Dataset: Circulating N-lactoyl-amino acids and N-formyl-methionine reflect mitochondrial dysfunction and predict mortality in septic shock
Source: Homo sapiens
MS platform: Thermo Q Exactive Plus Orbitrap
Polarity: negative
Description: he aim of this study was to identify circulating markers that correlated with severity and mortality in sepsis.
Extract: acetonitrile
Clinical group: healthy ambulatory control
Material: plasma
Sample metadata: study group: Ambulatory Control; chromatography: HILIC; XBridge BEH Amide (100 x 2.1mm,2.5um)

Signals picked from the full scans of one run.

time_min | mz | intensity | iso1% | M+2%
4.24 | 268.801 | 3.7e5 | - | -
4.24 | 210.932 | 2.7e5 | - | -
4.24 | 159.077 | 2.2e5 | - | -
4.24 | 99.009 | 2.1e5 | - | -
4.24 | 330.919 | 2.0e5 | - | -
4.24 | 266.804 | 2.0e5 | - | -
4.24 | 146.966 | 1.9e5 | - | -
4.24 | 251.129 | 1.8e5 | - | -
4.24 | 290.068 | 1.7e5 | - | -
4.24 | 223.097 | 1.6e5 | - | -
4.24 | 174.017 | 1.6e5 | - | -
4.24 | 173.057 | 1.4e5 | - | -
4.24 | 100.946 | 1.4e5 | - | -
4.24 | 121.944 | 1.3e5 | - | -
4.24 | 312.909 | 1.2e5 | - | -
4.24 | 122.025 | 1.0e5 | - | -
4.24 | 284.775 | 8.9e4 | - | -
4.24 | 519.151 | 8.6e4 | - | -
4.24 | 127.040 | 7.7e4 | - | -
4.24 | 209.934 | 6.9e4 | - | -
4.24 | 222.992 | 6.8e4 | - | -
4.24 | 280.097 | 5.8e4 | - | -
4.24 | 242.101 | 5.7e4 | - | -
4.24 | 371.105 | 5.5e4 | - | -
4.24 | 130.957 | 5.4e4 | - | -
4.24 | 102.038 | 5.2e4 | - | -
4.24 | 196.008 | 5.1e4 | - | -
4.24 | 187.019 | 4.5e4 | - | -
4.24 | 294.993 | 3.8e4 | - | -
4.26 | 208.935 | 6.6e5 | - | -
4.26 | 212.091 | 4.4e5 | - | -
4.26 | 119.947 | 4.2e5 | - | -
4.26 | 194.906 | 3.5e5 | - | -
4.26 | 158.082 | 2.9e5 | - | -
4.26 | 131.084 | 2.9e5 | - | -
4.26 | 186.077 | 1.9e5 | - | -
4.26 | 167.932 | 1.6e5 | - | -
4.26 | 215.073 | 1.5e5 | - | -
4.26 | 250.982 | 1.1e5 | - | -
4.26 | 229.048 | 9.9e4 | - | -
4.26 | 326.759 | 9.8e4 | - | -
4.26 | 170.080 | 9.1e4 | - | -
4.26 | 185.043 | 8.9e4 | - | -
4.26 | 166.984 | 8.2e4 | - | -
4.26 | 332.916 | 8.0e4 | - | -
4.26 | 263.104 | 7.4e4 | - | -
4.26 | 115.921 | 7.4e4 | - | -
4.26 | 219.087 | 6.9e4 | - | -
4.26 | 195.054 | 5.9e4 | - | -
4.26 | 258.921 | 5.8e4 | - | -
4.26 | 487.255 | 5.2e4 | - | -
4.26 | 169.929 | 4.8e4 | - | -
4.26 | 252.979 | 4.7e4 | - | -
4.26 | 198.954 | 4.3e4 | - | -
4.26 | 224.819 | 4.2e4 | - | -
4.26 | 113.061 | 3.7e4 | - | -
4.26 | 271.041 | 3.0e4 | - | -
4.26 | 115.051 | 3.0e4 | - | -
4.28 | 195.811 | 6.9e5 | - | -
4.28 | 541.266 | 4.9e5 | 31 | -
4.28 | 199.805 | 4.6e5 | - | -
4.28 | 233.078 | 1.9e5 | - | -
4.28 | 143.046 | 1.4e5 | - | -
4.28 | 296.074 | 1.0e5 | - | -
4.28 | 240.037 | 9.5e4 | - | -
4.28 | 162.839 | 8.9e4 | - | -
4.28 | 317.039 | 6.2e4 | - | -
4.28 | 181.000 | 6.1e4 | - | -
4.28 | 119.045 | 4.8e4 | - | -
4.28 | 284.268 | 3.7e4 | - | -
4.28 | 241.145 | 3.1e4 | - | -
4.30 | 91.051 | 3.8e5 | - | -
4.30 | 253.108 | 2.2e5 | - | -
4.30 | 306.058 | 1.9e5 | - | -
4.30 | 103.015 | 1.4e5 | - | -
4.30 | 172.958 | 1.0e5 | - | -
4.30 | 279.039 | 9.4e4 | - | -
4.30 | 249.113 | 7.4e4 | - | -
4.30 | 188.010 | 6.2e4 | - | -
4.30 | 271.155 | 6.0e4 | - | -
4.30 | 239.129 | 5.2e4 | - | -
4.30 | 360.977 | 4.1e4 | - | -
4.30 | 96.960 | 3.2e4 | - | -
4.32 | 139.026 | 4.1e5 | - | -
4.32 | 153.031 | 4.0e5 | - | -
4.32 | 301.021 | 3.8e5 | - | -
4.32 | 217.053 | 2.3e5 | - | -
4.32 | 327.024 | 1.8e5 | - | -
4.32 | 220.063 | 1.7e5 | - | -
4.32 | 220.976 | 1.6e5 | - | -
4.32 | 303.018 | 1.2e5 | - | -
4.32 | 118.918 | 1.2e5 | - | -
4.32 | 183.006 | 1.1e5 | - | -
4.32 | 217.977 | 1.0e5 | - | -
4.32 | 182.933 | 7.0e4 | - | -
4.32 | 126.031 | 6.4e4 | - | -
4.32 | 265.044 | 6.1e4 | - | -
4.32 | 358.980 | 6.1e4 | - | -
4.32 | 329.021 | 5.4e4 | - | -
4.32 | 216.056 | 5.3e4 | - | -
